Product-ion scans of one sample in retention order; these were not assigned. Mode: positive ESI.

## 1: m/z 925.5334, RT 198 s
237.1608 999
925.5307 489
205.0802 271
154.1218 187
238.1614 129
163.1472 124
795.4833 122
451.2638 115
189.1611 114
188.0514 112
796.4966 111
559.3271 107
753.4702 107
149.1349 104
231.2070 103
215.1115 102
231.0982 99
281.1532 95

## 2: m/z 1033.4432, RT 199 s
1017.4296 999
209.1283 916
1019.4316 849
228.0018 682
181.1339 561
1018.4271 512
464.1168 456
195.1132 427
268.1290 364
229.9998 363
466.1151 329
450.1038 304
153.1380 252
264.1709 236
167.1172 225
437.2400 222
387.0911 193
271.1631 190

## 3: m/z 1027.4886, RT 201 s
181.1333 999
209.1277 946
1027.4908 848
464.1166 608
228.0027 568
268.1291 467
153.1375 384
437.2395 313
170.1166 289
352.0540 272
387.0893 171
271.1640 149
547.1513 147
264.1714 131
466.1164 131
465.1228 129
179.0802 116
292.1654 115

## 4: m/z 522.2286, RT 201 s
516.2256 999
228.0019 784
374.7347 645
517.2249 445
516.7267 391
170.1172 347
268.1284 347
388.7310 344
229.9990 337
136.1123 290
502.2297 263
181.1336 243
375.2346 212
142.1219 191
167.0803 160
264.1690 155
502.7279 131
503.2277 124

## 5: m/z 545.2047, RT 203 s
545.2017 999
228.0023 311
352.0548 212
229.9990 200
354.0533 195
337.1649 155
328.1617 138
505.2130 99
294.1256 98
366.1361 94
329.1484 93
259.1106 89
281.1217 89
449.1723 89
308.0642 87
365.1450 85
272.1169 82
306.1415 82

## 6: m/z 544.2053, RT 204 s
544.2062 999
228.0011 673
229.9998 567
354.0543 204
170.1175 196
170.0938 184
534.7197 156
391.7236 155
337.1603 142
535.2224 140
533.7217 137
438.2384 135
534.2195 135
303.1317 122
406.2322 121
306.1445 119
505.2121 110
353.0578 106

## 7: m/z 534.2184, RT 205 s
170.1173 999
228.0007 758
229.9984 701
268.1284 620
170.0947 546
392.2265 402
517.2221 310
142.1221 298
391.7271 281
167.0805 225
534.2209 223
215.1180 212
382.7206 212
516.2343 210
374.7328 190
229.0061 178
405.7198 162
143.1247 149

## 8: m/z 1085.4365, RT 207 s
243.1130 999
215.1169 629
1067.4323 548
498.1029 461
500.1003 459
1065.4308 436
229.9995 370
228.0019 360
1068.4353 354
244.1154 289
268.1276 289
187.1239 256
437.2383 230
1066.4344 163
419.2289 141
389.0859 135
158.0980 126
501.1034 126

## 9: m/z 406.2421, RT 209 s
188.0522 999
170.1164 583
406.2432 541
141.1023 434
138.0902 198
205.0792 170
114.1275 163
154.1219 118
189.0572 106
158.1148 98
190.0519 94
390.2135 89
186.1480 84
171.1198 83
208.0806 80
253.1550 71
155.1196 68
206.0796 64

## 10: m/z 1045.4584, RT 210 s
209.1278 999
1031.4432 988
181.1328 764
464.1173 763
228.0019 565
268.1285 372
1032.4489 340
437.2383 194
153.1385 178
170.1146 156
466.1132 150
387.0916 134
292.1647 127
1033.4423 127
264.1694 115
352.0533 115
419.2294 101
229.9998 97

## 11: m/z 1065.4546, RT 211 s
209.1280 999
181.1334 620
1045.4594 444
1047.4595 437
466.1166 414
464.1179 400
1048.4589 333
268.1285 326
228.0008 285
230.0005 255
1046.4601 229
153.1377 150
184.1325 116
389.0883 115
210.1304 110
387.0905 107
451.2545 102
1049.4612 93

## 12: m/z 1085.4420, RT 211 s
1085.4509 999
243.1125 188
215.1171 177
1067.4188 175
498.0980 171
500.0941 150
1065.4258 113
244.1128 95
1068.4280 90
268.1277 88
387.0919 83
1066.4211 81
499.1070 75
228.0022 74
192.1031 70
170.1185 69
230.0019 69
551.2111 61

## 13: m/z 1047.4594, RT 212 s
209.1281 999
181.1336 862
228.0014 718
464.1172 662
1031.4425 564
466.1144 468
229.9993 440
268.1278 405
1033.4434 403
1032.4459 357
387.0887 180
153.1386 170
437.2378 170
1034.4397 145
419.2276 144
210.1307 141
465.1173 141
271.1640 131

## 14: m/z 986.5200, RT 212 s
986.5198 999
150.0901 83
942.4894 70
943.5007 66
968.5089 46
209.1281 43
855.4244 41
265.1529 41
396.2523 37
181.1262 35
266.1571 35
947.5385 34
650.3435 33
696.3693 33
969.5092 32
946.5297 31
419.2492 31

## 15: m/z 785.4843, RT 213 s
188.0524 999
205.0789 561
785.4939 435
170.1154 257
186.1478 182
464.2341 172
138.0900 166
496.2632 165
260.1656 160
154.1225 156
190.0503 132
189.0573 132
497.2696 124
545.3176 122
482.2418 116
560.3306 116
559.3274 105
292.1877 99

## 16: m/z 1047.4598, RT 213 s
209.1281 999
181.1336 719
464.1181 626
228.0014 563
1031.4421 454
1033.4401 380
466.1155 349
230.0003 302
465.1208 249
1032.4442 232
387.0912 190
1034.4366 189
268.1298 188
389.0881 185
153.1395 174
1047.4553 168
269.1275 144
437.2433 144

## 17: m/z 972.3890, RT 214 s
972.3889 999
970.3888 866
205.0803 170
839.3015 85
617.1816 82
840.2815 68
970.5362 68
559.3275 67
560.3292 67
644.3909 60
933.3902 56
154.1192 55
954.3824 55
786.5002 54
952.3824 50
956.3778 50

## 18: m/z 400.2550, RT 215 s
188.0530 999
384.2288 288
138.0905 185
205.0798 182
170.1167 179
384.7304 130
114.1277 122
154.1220 117
189.0556 113
385.2318 57
400.2582 57
280.1693 54
190.0485 49
120.0813 44
241.1532 43
277.1886 41
173.0283 41
213.1585 40

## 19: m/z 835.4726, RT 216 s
835.4748 999
807.4407 81
833.4580 77
561.3629 49
808.4534 43
379.2194 38
575.3745 38
189.0556 34
188.0507 31
582.3115 31
205.0841 31
809.4531 30

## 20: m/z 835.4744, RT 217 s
835.4747 999
581.3072 61
807.4543 56
109.1004 40
188.0546 40
680.3882 32
833.4656 31
331.1575 28
582.3134 28
205.0807 26
721.4129 24
559.3267 23
186.1505 22
549.2782 21
197.1335 21
203.1437 21
815.4573 21
123.1167 20

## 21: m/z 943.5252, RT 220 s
943.5234 999
243.1068 130
150.0927 96
188.0496 95
257.0996 93
265.1577 93
461.2627 86
181.1327 85
906.5265 78
464.1196 75
815.4489 74
905.5359 72
747.3948 70
930.3999 68
551.3027 67
940.4561 66
941.5145 63
904.5328 62

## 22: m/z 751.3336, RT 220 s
751.3328 999
671.3375 276
730.3494 95
749.3663 75
109.1018 70
732.3516 69
248.1276 67
234.1526 65
136.0623 62
262.1463 59
295.1366 58
209.1279 54
668.4811 54
672.3438 48
507.2515 40
476.2585 39

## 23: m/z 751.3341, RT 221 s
751.3328 999
671.3339 195
731.3453 128
672.3408 96
209.1300 60
231.0905 55
165.0909 50
377.2376 48
398.2301 46
217.1074 45

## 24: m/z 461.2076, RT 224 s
461.2075 999
188.0525 107
168.1028 80
365.2251 71
189.0560 63
170.1162 62
438.2735 62
133.0303 59
176.0110 59
419.7163 58
459.2646 52
144.0863 50
237.1591 43
338.2142 43
149.0985 42
223.1696 40
364.2198 40
121.1031 39

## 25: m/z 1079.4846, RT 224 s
209.1277 999
464.1170 729
181.1333 659
268.1287 639
1059.4742 587
466.1149 572
228.0009 507
1061.4783 442
465.1195 365
153.1376 357
1062.4745 353
229.9998 294
1060.4827 293
467.1151 244
198.1477 228
210.1301 190
299.1953 188
387.0916 165

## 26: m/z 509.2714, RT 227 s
509.2725 999
374.7328 272
188.0515 170
501.2593 121
198.0675 92
167.0796 89
375.7319 84
170.1178 80
389.7319 79
199.0700 78
271.0213 78
268.1254 71
375.2363 71
136.1141 64
361.2383 56
121.0640 53
168.1447 51
365.7258 51

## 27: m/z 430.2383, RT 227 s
430.2383 999
366.2426 220
188.0555 116
428.2174 86
154.1177 64
189.0890 59
133.0658 56
317.2070 56
367.2442 51
336.2245 46
398.2445 45
134.0645 39
188.1081 36
251.1050 36
163.1414 36

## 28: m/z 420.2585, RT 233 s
420.2576 999
154.1225 748
188.0525 732
170.1173 539
138.0905 311
205.0788 170
281.1867 144
182.1168 134
404.2481 102
388.2321 97
189.0542 96
398.2458 95
237.1580 85
253.1917 82
404.7444 77
155.0717 66
155.1240 66
190.0518 64

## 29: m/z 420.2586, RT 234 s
420.2588 999
154.1222 803
188.0526 798
170.1173 679
138.0912 267
281.1840 250
182.1167 207
404.2438 201
253.1910 180
205.0777 170
398.2434 140
404.7470 121
237.1583 105
388.2306 98
189.0549 92
186.1491 88
155.1219 79
173.0296 79

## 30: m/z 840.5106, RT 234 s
836.4758 999
837.4791 734
840.5121 467
237.1590 466
188.0514 417
182.1155 357
838.4760 326
496.2682 325
154.1213 268
205.0803 238
437.1912 191
253.1897 165
170.1166 115
238.1615 115
680.4129 99
795.4807 96
497.2653 88
292.1939 82

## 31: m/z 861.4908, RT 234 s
861.4928 999
437.2004 97
817.4463 93
818.4553 74
817.4680 62
859.4982 58

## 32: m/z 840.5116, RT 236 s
836.4792 999
837.4782 856
237.1596 350
838.4800 340
840.5104 263
205.0801 255
188.0524 235
496.2615 168
154.1218 149
182.1168 128
559.3270 125
464.2374 109
795.4860 100
498.2502 87
260.1639 82
253.1882 76
281.1869 70
238.1659 69

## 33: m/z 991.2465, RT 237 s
495.1178 999
991.2473 872
463.1462 794
464.1508 562
497.1313 464
357.1057 445
139.0196 308
311.0959 307
529.1060 274
417.1451 244
496.1197 234
320.0905 231
341.0859 209
358.1075 166
449.1136 154
466.1499 123
608.1523 122
465.1555 118

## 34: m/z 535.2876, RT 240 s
535.2874 999
244.0154 314
170.1169 308
375.2340 253
242.0185 179
136.1122 173
374.7334 152
353.2721 137
437.2326 123
268.1303 121
365.7267 115
523.7373 97
269.1346 94
380.2212 88
148.0728 87
402.1759 84
142.1241 83
109.0985 82

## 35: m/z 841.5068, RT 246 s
837.4780 999
838.4799 666
313.1934 331
205.0781 311
841.5071 260
680.4186 231
839.4899 215
681.4235 122
559.3211 121
836.4865 119
188.0526 113
437.1898 92
154.1203 85
198.0983 79
282.1887 78
783.4871 65
795.4787 62
464.2263 62

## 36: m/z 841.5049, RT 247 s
837.4785 999
838.4825 705
839.4997 303
680.4168 268
841.5049 267
313.1984 178
819.4753 109
681.4230 102
166.1216 97
182.1168 92
836.4839 82
215.1201 77
662.4252 71
154.1216 71
205.0809 70
188.0527 68
559.3342 64
839.3672 55

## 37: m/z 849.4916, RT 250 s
849.4897 999
847.4879 87
205.0811 83
752.4632 70
845.4810 66
511.2793 54
581.3124 43
846.4855 43
377.1578 42
833.5408 42
567.2137 41

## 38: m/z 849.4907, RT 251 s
849.4913 999
341.2427 86
154.1232 75
465.2436 73
654.4344 72
205.0782 65
567.8310 62
606.3784 61
846.4890 53
581.3272 49
119.0850 49
535.2765 48
123.0798 46
321.2581 43
696.3976 41

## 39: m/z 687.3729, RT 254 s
687.3730 999
668.4819 61
684.4648 42
165.0892 34
685.2862 32
666.3985 28
200.0911 28
524.2849 23
669.4786 21
605.3371 20
312.1655 19
345.1934 19
463.2212 19
523.2938 18
424.2268 18
322.2421 16
235.1499 16
419.2191 15

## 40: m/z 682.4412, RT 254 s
665.3902 999
234.1479 610
666.3942 551
262.1449 327
682.4487 276
230.1156 257
165.0915 254
280.1566 220
423.2250 195
667.4056 154
243.1700 148
264.1599 140
407.2348 137
441.2356 121
424.2349 116
137.0976 100
263.1492 96
252.1604 95

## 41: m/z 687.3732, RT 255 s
687.3726 999
667.3936 54
315.1694 53
523.2891 47
684.4479 46
167.0762 43
463.2181 40
276.2333 33
292.2177 31
605.3271 29
263.1549 28
261.2219 27
302.1345 26
426.2433 26
431.2249 26
666.4053 26
668.3870 25
685.3773 25

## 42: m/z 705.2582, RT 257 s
705.2582 999
655.2245 114
628.2217 102
687.2520 92
688.2419 85
611.2333 83
627.2211 82
638.2629 82
701.4632 81
703.4504 74
117.1226 73
249.1242 73
656.2194 73
583.2496 65
684.4630 63
703.3529 62
185.0257 56
376.2395 53

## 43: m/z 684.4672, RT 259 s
684.4651 999
407.2376 526
276.2327 349
424.2640 346
201.0699 324
648.4408 213
630.4302 209
227.0491 162
666.4509 133
408.2394 113
207.1750 110
425.2584 93
442.2731 89
631.4328 89
649.4424 85
244.0761 83
450.2434 79
189.1635 72

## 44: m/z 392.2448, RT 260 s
188.0520 999
205.0803 270
170.1169 205
392.2444 200
197.1632 198
169.1703 188
138.0906 158
374.1859 155
390.2081 154
100.1103 134
154.1241 129
189.0565 114
149.0189 99
360.2203 86
356.1826 85
376.2467 83
234.1817 82
377.7290 78

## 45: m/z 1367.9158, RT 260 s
684.4623 999
685.4650 421
686.4624 123
666.4480 81
667.4542 34
687.4613 30
648.4390 22

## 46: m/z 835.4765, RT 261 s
835.4750 999
341.2421 832
200.1635 214
342.2459 208
654.4443 174
228.1595 110
229.1613 77
180.1016 70
296.1950 58
655.4380 53
314.2079 49
445.2947 47
541.3687 46
816.5130 46
581.3214 42
819.5134 38
549.2964 35
199.1803 33

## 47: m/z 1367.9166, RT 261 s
684.4623 999
685.4641 384
686.4646 123
666.4503 99
687.4640 36
667.4525 35
648.4376 33

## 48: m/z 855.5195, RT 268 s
694.4371 999
855.5201 956
695.4390 419
581.3474 165
696.4399 107
341.2433 90
582.3591 80
648.4270 73
676.4244 73
342.2452 47
694.5263 46
622.3827 41
649.4310 39
655.4472 35
656.4432 32
677.4205 30
707.4828 30
228.1581 29

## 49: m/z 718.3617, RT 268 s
186.1123 999
168.1013 231
514.2913 184
718.3573 123
187.1170 95
140.1071 93
169.1073 63
188.1175 57
515.2953 52
716.4583 51
353.2067 50
564.2230 38

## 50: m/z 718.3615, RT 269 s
186.1120 999
514.2917 311
718.3610 143
168.1006 142
515.2872 78
187.1166 61
353.2087 54
156.1030 39
173.1348 39
325.2083 37
158.1125 30
716.4536 26
354.2064 25
376.2266 25
121.0981 24
140.1065 24
169.1075 24

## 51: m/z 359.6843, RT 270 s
186.1117 999
134.0963 407
188.0521 339
140.1062 226
205.0787 164
168.1017 153
326.1902 142
189.0570 133
187.1165 124
163.1079 108
166.0731 94
359.6886 94
169.1071 92
352.6965 87
353.2076 82
135.1005 69
357.1450 59
177.0961 55

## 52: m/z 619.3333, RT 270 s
619.3342 999
137.0451 506
477.9804 249
540.0052 188
558.0177 115
221.1171 103
221.1890 103
601.3171 102
455.9885 95
475.9957 86
239.0905 84
303.2305 84
125.9952 81
197.0795 77
331.2153 77
383.2012 75
203.1413 70
269.9373 69

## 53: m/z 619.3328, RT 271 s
619.3333 999
137.0454 715
539.9996 229
558.0089 169
221.1871 146
331.9508 119
138.0483 109
601.3198 99
413.9749 96
319.1478 92
351.9588 85
393.1406 80
476.2532 80
231.1393 79
465.2841 78
269.9354 77
221.1184 76
475.9860 76

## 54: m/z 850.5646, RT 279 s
341.2430 999
694.4361 408
654.4410 251
200.1635 196
228.1578 140
342.2457 127
655.4478 115
606.3862 101
834.5399 95
833.5381 90
201.1221 71
314.2111 67
656.4496 66
816.5308 59
134.0949 56
296.1974 54
427.2882 51
523.3458 51

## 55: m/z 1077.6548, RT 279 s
1077.6584 999
318.2057 200
320.2126 65
632.4092 61
768.4128 57
197.1316 47
1055.6621 42
673.4313 39
100.1144 34
631.4088 34
319.2093 33

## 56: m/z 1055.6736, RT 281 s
318.2066 999
319.2109 222
631.4101 192
738.4774 134
326.2093 128
100.1109 112
1055.6742 101
130.0848 77
632.4088 77
290.2097 46
314.2071 43
425.2801 43
327.2133 42
405.2380 42
328.2125 40
739.4732 40
927.5972 39
291.2147 38

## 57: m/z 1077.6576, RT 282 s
1077.6584 999
318.2052 156
631.4081 39
319.2077 38
130.0850 29
1057.6787 24
632.4083 23
1056.6764 23
739.4832 17
673.4266 14
100.1115 13
314.2036 13
320.2127 13
326.2083 12
169.1356 12
770.4380 12
1055.6779 12
425.2796 11

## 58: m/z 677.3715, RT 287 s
677.3713 999
515.3192 127
516.3129 107
443.2379 79
675.3694 63
166.0785 58
242.1428 53

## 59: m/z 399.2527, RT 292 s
188.0518 999
183.1853 440
399.2525 422
170.1172 402
239.1759 242
383.2394 194
205.0770 180
138.0908 156
211.1796 131
383.7378 131
154.1225 107
189.0558 94
190.0474 92
100.1106 78
186.1478 75
114.1264 70
374.1893 66
384.2399 50

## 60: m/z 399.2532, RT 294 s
188.0527 999
399.2527 661
183.1850 597
170.1173 564
138.0905 302
205.0782 269
383.2407 257
239.1742 243
211.1803 153
189.0558 152
114.1264 152
100.1105 144
383.7411 141
374.1896 101
186.1495 93
154.1225 92
367.2215 87
184.1874 70

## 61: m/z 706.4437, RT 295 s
706.4426 999
662.4551 241
663.4553 91
419.2334 89
619.4130 88
664.4511 51
620.4170 44
444.2643 35
428.2870 31
333.2497 29
156.1012 22
420.2416 22
437.2439 22
350.2122 22
644.4431 21
704.4248 21
445.2677 20
341.2052 17

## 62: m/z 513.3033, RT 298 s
513.3029 999
187.1473 39
357.0977 37
188.0503 34
243.2121 33
107.0846 32
261.2221 31
313.1961 31
466.1716 26
156.0348 24
217.1090 24

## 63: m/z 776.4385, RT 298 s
776.4390 999
775.2731 35

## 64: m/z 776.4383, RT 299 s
776.4372 999
490.3114 53
516.3365 42
514.3665 30
159.1083 25

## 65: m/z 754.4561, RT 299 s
559.3301 999
188.0520 893
205.0786 501
560.3350 361
722.4296 171
374.1904 166
206.0874 160
154.1213 158
189.0558 155
292.1897 154
168.1377 140
496.2603 126
754.4476 125
138.0890 94
260.1638 91
560.4169 89
722.5391 86
561.3315 84

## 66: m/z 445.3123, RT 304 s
445.3127 999
180.1091 39
437.1808 32

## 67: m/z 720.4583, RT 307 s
720.4577 999
676.4695 131
371.1652 126
633.4187 102
677.4709 75
157.0983 74
678.4778 70
373.1729 59
458.2853 58
435.2878 55
692.4611 53
635.4606 51
372.1599 48

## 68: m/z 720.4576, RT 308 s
720.4579 999
371.1600 227
372.1618 112
676.4666 104
677.4640 91
433.2452 73
392.2310 60
633.4340 60
121.1025 58
559.3152 55

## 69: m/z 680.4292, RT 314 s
407.2354 999
201.0687 959
424.2627 766
442.2724 467
425.2483 463
648.4394 462
227.0478 375
276.2304 333
630.4296 324
666.4515 293
294.2430 290
244.0740 252
167.0822 218
450.2419 211
468.2527 185
406.2502 181
243.0801 174
184.0415 150

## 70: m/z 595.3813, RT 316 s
595.3811 999
533.3788 590
534.3848 222
319.1882 167
551.3909 145
552.3927 114
479.1720 110
375.2507 88
320.1870 69
461.1688 49
337.1985 46
534.4858 34
535.3934 34
291.1937 32
521.1747 32
338.1993 30
188.0548 30

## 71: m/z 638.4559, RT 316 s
638.4547 999
138.0363 596
361.2317 506
620.4521 283
378.2542 229
362.2342 197
155.0634 177
201.0664 165
424.2649 165
360.2420 148
149.1267 142
621.4480 140
602.4302 124
276.2299 122
181.0406 102
151.1093 97
398.2474 93
379.2409 90

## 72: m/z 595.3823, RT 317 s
595.3815 999
533.3801 341
551.3904 180
534.3842 147
319.1872 137
552.3938 59
337.1990 46
535.3904 39
320.1910 36
375.2477 29
265.1748 20
376.2567 20
309.2041 17
212.1652 17
578.3857 16
461.1832 15
521.1727 14
377.2622 13

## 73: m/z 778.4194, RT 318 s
778.4170 999
776.4406 160
581.3116 82
582.3106 60
188.0505 51
147.0794 48
550.2813 48
133.1038 47
205.0774 40
595.3788 38
331.2755 35
519.3190 35
232.1635 31

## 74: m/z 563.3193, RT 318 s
563.3204 999
399.2613 106
397.6914 83
188.0483 70
521.1647 68
461.1633 58
419.1686 56
170.1132 55
133.1025 53
302.1284 44

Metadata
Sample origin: Cyanobacteria
Mass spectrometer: maXis
Study: Cyanobacteria Plate 32 33 34
Repository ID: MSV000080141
